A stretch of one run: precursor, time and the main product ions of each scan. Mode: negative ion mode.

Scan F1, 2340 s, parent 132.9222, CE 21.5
strong (>30%): 115.9193
medium (5-30%): 132.9222 100.9322
weak (<5%): 116.9195

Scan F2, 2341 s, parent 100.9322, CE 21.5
strong (>30%): 100.9321
weak (<5%): 83.9292 69.8963

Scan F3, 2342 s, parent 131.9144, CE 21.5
strong (>30%): 115.9193
medium (5-30%): 100.9322 99.9243

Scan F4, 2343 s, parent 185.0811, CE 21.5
strong (>30%): 156.8938 140.8987
medium (5-30%): 185.0815 141.0911 125.0958 123.0804 99.9244

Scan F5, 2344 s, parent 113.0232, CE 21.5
strong (>30%): 68.9942

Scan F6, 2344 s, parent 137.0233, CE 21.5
strong (>30%): 137.0232 93.0331
medium (5-30%): 91.9041

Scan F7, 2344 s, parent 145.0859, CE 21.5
strong (>30%): 115.9194 100.9322
medium (5-30%): 116.9194 101.9324 99.9242
weak (<5%): 116.9271 101.0594

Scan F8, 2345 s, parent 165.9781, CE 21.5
strong (>30%): 165.9781
weak (<5%): 123.9259 86.9735 56.9233

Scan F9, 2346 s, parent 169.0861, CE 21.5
strong (>30%): 169.0858 125.0959
medium (5-30%): 125.0596 71.0487

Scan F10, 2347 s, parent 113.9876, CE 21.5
strong (>30%): 97.9299 69.9976 68.9942
medium (5-30%): 113.9875
weak (<5%): 93.0085

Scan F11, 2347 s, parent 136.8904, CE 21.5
strong (>30%): 136.8905
medium (5-30%): 93.0331 70.9045
weak (<5%): 56.9354

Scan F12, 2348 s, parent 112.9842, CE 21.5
strong (>30%): 68.9942
medium (5-30%): 112.9842

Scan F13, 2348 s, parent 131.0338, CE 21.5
strong (>30%): 113.9249
medium (5-30%): 131.0335 99.9243 98.9378 87.0438 85.0645
weak (<5%): 75.9828

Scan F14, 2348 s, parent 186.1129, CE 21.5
strong (>30%): 186.1127 158.8921 125.0960
medium (5-30%): 142.8972
weak (<5%): 142.0950 99.9241

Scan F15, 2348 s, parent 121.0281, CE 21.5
strong (>30%): 121.0283
weak (<5%): 85.0980

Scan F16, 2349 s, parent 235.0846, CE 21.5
strong (>30%): 202.9397 199.8511 173.0108 146.9588 145.0158 134.8934 103.9186 90.9320 76.0406

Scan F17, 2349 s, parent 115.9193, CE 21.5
strong (>30%): 115.9194
medium (5-30%): 99.9243
weak (<5%): 70.9408 70.9367

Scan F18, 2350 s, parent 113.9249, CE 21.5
strong (>30%): 113.9249
medium (5-30%): 97.9299 69.9976 68.9942

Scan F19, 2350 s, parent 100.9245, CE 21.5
strong (>30%): 100.9322
medium (5-30%): 100.9247 99.9243
weak (<5%): 100.9642 100.8968

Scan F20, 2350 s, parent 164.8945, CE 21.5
strong (>30%): 164.8954
medium (5-30%): 121.0282
weak (<5%): 121.0641 109.0264 96.9590

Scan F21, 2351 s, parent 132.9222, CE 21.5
strong (>30%): 115.9194
medium (5-30%): 132.9222 100.9321
weak (<5%): 116.9194

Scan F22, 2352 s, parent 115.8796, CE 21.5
strong (>30%): 99.9243
medium (5-30%): 70.0612 70.0570

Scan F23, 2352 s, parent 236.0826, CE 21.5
strong (>30%): 178.0402 176.0243 174.0087 103.9190 70.9351
medium (5-30%): 236.0846 203.9407 145.9300 91.9301 87.9239

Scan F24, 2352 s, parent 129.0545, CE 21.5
strong (>30%): 99.9245 85.0279 84.9836 84.9372 70.9377
medium (5-30%): 101.0227 55.9563 50.9926

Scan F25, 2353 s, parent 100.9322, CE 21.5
strong (>30%): 100.9322
weak (<5%): 69.8992 69.8951

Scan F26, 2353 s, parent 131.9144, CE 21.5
strong (>30%): 115.9193
medium (5-30%): 100.9322 99.9243

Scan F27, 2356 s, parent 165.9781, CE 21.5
strong (>30%): 165.9781
weak (<5%): 163.8787 70.2889 70.2846

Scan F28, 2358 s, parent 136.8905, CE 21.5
strong (>30%): 136.8905
medium (5-30%): 93.0330

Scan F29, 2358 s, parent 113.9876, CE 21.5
strong (>30%): 97.9298 69.9977 68.9943
medium (5-30%): 113.9875 97.0997 88.1118 83.0788 70.9766 70.9724

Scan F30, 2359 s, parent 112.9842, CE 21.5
strong (>30%): 68.9943
medium (5-30%): 112.9842

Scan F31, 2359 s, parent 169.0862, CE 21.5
strong (>30%): 169.0862 125.0958
medium (5-30%): 125.0594 97.0645 77.9765 71.0487 69.0562

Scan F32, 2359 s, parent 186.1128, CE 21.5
strong (>30%): 186.1127 158.8920 125.0958
medium (5-30%): 142.8973
weak (<5%): 142.9324 114.8976

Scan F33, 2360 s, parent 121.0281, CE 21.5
strong (>30%): 121.0282
medium (5-30%): 94.0284
weak (<5%): 100.9249 69.9475

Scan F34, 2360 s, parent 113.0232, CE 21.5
strong (>30%): 68.9942

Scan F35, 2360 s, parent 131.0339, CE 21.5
strong (>30%): 113.9249
medium (5-30%): 131.0339 99.9244 87.0438 85.0644
weak (<5%): 101.0600 98.9376 82.9173

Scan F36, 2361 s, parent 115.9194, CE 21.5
strong (>30%): 115.9194
medium (5-30%): 99.9243
weak (<5%): 70.9381

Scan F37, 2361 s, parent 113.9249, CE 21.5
strong (>30%): 113.9249
medium (5-30%): 97.9299 69.9976 68.9942

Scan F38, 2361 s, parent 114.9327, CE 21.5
strong (>30%): 114.9328 99.9243
medium (5-30%): 97.9298
weak (<5%): 71.0789 71.0749 68.9942

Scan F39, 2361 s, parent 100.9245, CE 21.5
strong (>30%): 100.9322 99.9243
medium (5-30%): 100.9247
weak (<5%): 100.9637 100.8978

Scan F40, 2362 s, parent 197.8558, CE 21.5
strong (>30%): 197.8559 70.0661
weak (<5%): 153.5977 108.9156 97.6370 70.3485

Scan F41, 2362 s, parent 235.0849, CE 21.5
strong (>30%): 202.9400 199.8501 146.9585 145.0151 134.8926 103.9188 102.9322 90.9318 71.0283
medium (5-30%): 106.9263

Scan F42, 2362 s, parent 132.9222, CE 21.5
strong (>30%): 115.9193
medium (5-30%): 132.9221 100.9321
weak (<5%): 116.9197

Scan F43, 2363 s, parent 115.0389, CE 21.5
strong (>30%): 99.9243
medium (5-30%): 97.9299
weak (<5%): 71.0796 68.9942

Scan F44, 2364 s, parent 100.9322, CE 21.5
strong (>30%): 100.9321
weak (<5%): 69.8948

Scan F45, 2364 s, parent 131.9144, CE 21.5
strong (>30%): 115.9194
medium (5-30%): 100.9322 99.9243

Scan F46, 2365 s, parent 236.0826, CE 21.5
strong (>30%): 178.0402 176.0248 103.9190
medium (5-30%): 236.0834 190.9285 174.0084 146.9364 145.9303 91.9300 87.9238

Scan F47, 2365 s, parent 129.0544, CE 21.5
strong (>30%): 99.9240 85.0282 84.9838
medium (5-30%): 129.0545 115.9187 110.9464 95.8771 84.9375

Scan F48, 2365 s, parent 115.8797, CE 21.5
strong (>30%): 99.9244
medium (5-30%): 115.8809 70.9380

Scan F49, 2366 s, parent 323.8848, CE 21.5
strong (>30%): 174.9553
medium (5-30%): 305.2132 279.8946 118.0417

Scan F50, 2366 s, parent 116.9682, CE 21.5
strong (>30%): 99.9244
medium (5-30%): 116.9687 100.9244 71.1040

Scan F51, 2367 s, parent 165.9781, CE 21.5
strong (>30%): 165.9781
weak (<5%): 57.9743 50.0722

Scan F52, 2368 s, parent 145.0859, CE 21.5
strong (>30%): 115.9194 100.9322
medium (5-30%): 116.9273 116.9193 101.9324 99.9243
weak (<5%): 83.0487 71.0802

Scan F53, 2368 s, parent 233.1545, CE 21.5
strong (>30%): 233.1542
weak (<5%): 188.9406 100.8752

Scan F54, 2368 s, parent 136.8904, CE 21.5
strong (>30%): 136.8905
medium (5-30%): 93.0332
weak (<5%): 63.9569

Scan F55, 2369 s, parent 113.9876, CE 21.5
strong (>30%): 97.9299 69.9976 68.9943
medium (5-30%): 113.9879 75.0035

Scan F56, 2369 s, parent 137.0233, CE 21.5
strong (>30%): 137.0233 93.0330
medium (5-30%): 100.9105

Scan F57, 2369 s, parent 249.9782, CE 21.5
strong (>30%): 103.9186 70.9713
medium (5-30%): 204.9797 187.2321 177.0349 138.0305 134.0048 123.0707 71.9641

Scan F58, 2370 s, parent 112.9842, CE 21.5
strong (>30%): 68.9942
medium (5-30%): 112.9842
weak (<5%): 69.9915

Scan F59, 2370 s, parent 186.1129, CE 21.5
strong (>30%): 186.1126 125.0959
medium (5-30%): 158.8923 142.8971 99.9242 71.0533
weak (<5%): 119.0137 70.8869 59.0124

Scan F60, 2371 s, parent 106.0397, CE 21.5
strong (>30%): 89.9242 88.9127 53.0503

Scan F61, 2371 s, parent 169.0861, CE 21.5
strong (>30%): 169.0859 125.0958 70.7389
medium (5-30%): 56.2008 53.3405

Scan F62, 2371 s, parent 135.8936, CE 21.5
strong (>30%): 135.8934
medium (5-30%): 125.0790 124.9557 105.9995 99.9246 93.0332

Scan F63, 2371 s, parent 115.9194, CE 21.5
strong (>30%): 115.9194
medium (5-30%): 99.9243
weak (<5%): 70.9374

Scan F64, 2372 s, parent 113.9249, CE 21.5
strong (>30%): 113.9249
medium (5-30%): 97.9298 69.9976 68.9942

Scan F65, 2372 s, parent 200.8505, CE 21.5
strong (>30%): 99.9243
medium (5-30%): 158.8922 156.8936 112.9385

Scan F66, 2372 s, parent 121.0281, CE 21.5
strong (>30%): 121.0281
medium (5-30%): 100.9245
weak (<5%): 89.1153

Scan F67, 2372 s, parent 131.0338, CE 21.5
strong (>30%): 113.9249
medium (5-30%): 99.9244 98.9377 87.0438
weak (<5%): 131.0334 113.0225 102.8727 85.0645 69.0328 59.0121

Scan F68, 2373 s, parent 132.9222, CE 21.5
strong (>30%): 115.9194
medium (5-30%): 132.9222 100.9323
weak (<5%): 116.9196

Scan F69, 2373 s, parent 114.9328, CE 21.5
strong (>30%): 114.9328 99.9244
medium (5-30%): 97.9299
weak (<5%): 71.0784 71.0743 68.9942

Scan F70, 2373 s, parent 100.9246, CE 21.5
strong (>30%): 100.9322
medium (5-30%): 100.9247 99.9244
weak (<5%): 100.8989

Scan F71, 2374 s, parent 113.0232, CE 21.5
strong (>30%): 68.9942

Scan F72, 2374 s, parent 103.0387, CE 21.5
strong (>30%): 103.0387 100.9243 99.9243 57.0331
medium (5-30%): 53.0080

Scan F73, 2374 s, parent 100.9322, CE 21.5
strong (>30%): 100.9321
weak (<5%): 69.8945

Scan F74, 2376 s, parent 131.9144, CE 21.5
strong (>30%): 115.9194
medium (5-30%): 100.9321 99.9244

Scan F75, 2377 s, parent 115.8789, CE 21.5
strong (>30%): 99.9243
medium (5-30%): 70.9415

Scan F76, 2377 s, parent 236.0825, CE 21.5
strong (>30%): 178.0403 176.0245 103.9189 71.0790
medium (5-30%): 236.0833 190.9292 174.0090 91.9297 71.0867 71.0836

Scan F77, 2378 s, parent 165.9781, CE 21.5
strong (>30%): 165.9781
weak (<5%): 134.0059

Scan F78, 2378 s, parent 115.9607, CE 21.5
strong (>30%): 99.9243
medium (5-30%): 115.9605

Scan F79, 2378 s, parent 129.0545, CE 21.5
strong (>30%): 99.9246 85.0276 84.9837
medium (5-30%): 129.0537 110.9446 101.0228 84.9372

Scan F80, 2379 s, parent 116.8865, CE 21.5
strong (>30%): 99.9243
medium (5-30%): 100.9245

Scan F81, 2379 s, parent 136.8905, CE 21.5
strong (>30%): 136.8905
medium (5-30%): 93.0331 70.0799
weak (<5%): 53.0065

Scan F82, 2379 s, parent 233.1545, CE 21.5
strong (>30%): 233.1543
medium (5-30%): 69.9073
weak (<5%): 222.2699 201.9402 188.9417 180.0148 69.9114 68.0921

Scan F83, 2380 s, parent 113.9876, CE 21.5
strong (>30%): 97.9299 69.9977 69.9039 68.9942
medium (5-30%): 113.9875 88.1008 69.8998
weak (<5%): 93.9567

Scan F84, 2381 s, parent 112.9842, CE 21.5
strong (>30%): 68.9942
medium (5-30%): 112.9842
weak (<5%): 69.9925

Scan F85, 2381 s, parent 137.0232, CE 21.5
strong (>30%): 137.0235 93.0331
medium (5-30%): 111.0124 99.9245 83.1121

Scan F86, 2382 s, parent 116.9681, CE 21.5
strong (>30%): 99.9243
medium (5-30%): 100.9243
weak (<5%): 116.9706

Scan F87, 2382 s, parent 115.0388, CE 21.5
strong (>30%): 99.9244
medium (5-30%): 97.9299
weak (<5%): 71.0804 68.9941

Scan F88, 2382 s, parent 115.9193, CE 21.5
strong (>30%): 115.9193
medium (5-30%): 99.9243
weak (<5%): 70.9365

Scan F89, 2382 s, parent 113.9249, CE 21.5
strong (>30%): 113.9249
medium (5-30%): 97.9299 69.9976 68.9942
weak (<5%): 59.9324

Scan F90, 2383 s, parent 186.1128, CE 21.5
strong (>30%): 186.1128 125.0958
medium (5-30%): 158.8921 142.8971
weak (<5%): 142.0943 60.0082

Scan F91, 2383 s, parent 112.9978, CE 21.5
strong (>30%): 68.9943

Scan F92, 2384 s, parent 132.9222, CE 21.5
strong (>30%): 115.9194
medium (5-30%): 132.9222 100.9322
weak (<5%): 116.9195

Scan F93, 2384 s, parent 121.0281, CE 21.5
strong (>30%): 121.0282
medium (5-30%): 94.0284
weak (<5%): 66.0798

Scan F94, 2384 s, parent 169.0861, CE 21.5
strong (>30%): 169.0862 125.0958
medium (5-30%): 149.1277 102.0501 97.0643

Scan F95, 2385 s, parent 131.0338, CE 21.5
strong (>30%): 113.9249
medium (5-30%): 131.0339 99.9244 98.9379 87.0437 85.0644 70.9569
weak (<5%): 59.0123

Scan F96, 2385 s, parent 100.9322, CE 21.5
strong (>30%): 100.9321
weak (<5%): 69.8972 69.8930

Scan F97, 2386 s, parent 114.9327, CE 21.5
strong (>30%): 114.9327 99.9243
medium (5-30%): 97.9299
weak (<5%): 68.9943

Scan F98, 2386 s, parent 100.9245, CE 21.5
strong (>30%): 100.9321
medium (5-30%): 100.9247 99.9243
weak (<5%): 100.9630 100.8979

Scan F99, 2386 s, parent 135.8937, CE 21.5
strong (>30%): 135.8936
medium (5-30%): 106.9011 99.9243 93.0329

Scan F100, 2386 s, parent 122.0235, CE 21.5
strong (>30%): 122.0238 94.0285
medium (5-30%): 95.0126

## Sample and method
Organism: Solanum lycopersicum
Mass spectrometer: Thermo Q Exactive Plus Orbitrap
Treatment: hypoxia (48 h waterlogging)
Extract: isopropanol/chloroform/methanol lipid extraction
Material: roots
Method: C30 reversed phase, negative mode
Strain: Moneymaker
Sample: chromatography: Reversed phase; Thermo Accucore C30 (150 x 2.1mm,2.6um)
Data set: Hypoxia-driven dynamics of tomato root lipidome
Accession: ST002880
